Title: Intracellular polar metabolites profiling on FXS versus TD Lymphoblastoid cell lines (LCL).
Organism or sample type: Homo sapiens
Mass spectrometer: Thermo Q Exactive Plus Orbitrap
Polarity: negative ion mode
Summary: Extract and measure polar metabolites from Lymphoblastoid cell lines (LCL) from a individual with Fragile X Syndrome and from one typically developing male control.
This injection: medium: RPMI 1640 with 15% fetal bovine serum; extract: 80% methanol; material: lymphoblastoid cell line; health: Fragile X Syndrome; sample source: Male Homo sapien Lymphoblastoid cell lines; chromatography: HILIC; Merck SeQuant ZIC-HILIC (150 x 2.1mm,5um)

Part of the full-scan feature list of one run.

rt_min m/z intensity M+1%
13.61 143.107 5.4e5 -
13.64 157.122 6.5e6 -
13.64 94.979 1.5e6 -
13.64 121.028 7.2e5 9
13.86 107.035 1.5e6 5
13.86 158.126 6.9e5 -
13.86 136.051 4.2e5 -
14.00 84.008 4.7e5 -
14.03 143.107 5.1e5 -
14.05 94.979 1.5e6 -
14.05 83.024 7.4e5 -
14.08 107.035 1.7e6 -
14.08 131.035 4.3e5 -
14.17 83.024 5.4e5 -
14.25 94.979 1.4e6 -
14.27 83.024 5.9e5 -
14.30 89.023 2.0e6 -
14.30 121.028 7.4e5 -
14.30 117.927 4.7e5 -
14.32 134.894 6.6e5 -
14.39 83.024 5.3e5 -
14.49 117.927 4.3e5 -
14.61 83.024 5.4e5 -
14.68 157.122 7.0e6 -
14.71 93.033 1.0e6 -
14.78 94.979 1.4e6 -
14.83 83.024 5.0e5 -
14.86 157.122 6.4e6 -
14.88 98.023 4.3e5 -
14.90 83.024 1.0e6 -
14.90 82.028 4.4e5 -
14.93 107.035 1.6e6 -
14.93 136.050 4.9e5 -
15.03 158.126 6.6e5 6
15.07 157.122 6.8e6 -
15.07 94.979 1.4e6 -
15.07 84.008 4.3e5 -
15.15 83.024 7.6e5 4
15.17 109.039 1.2e6 -
15.17 143.107 5.6e5 -
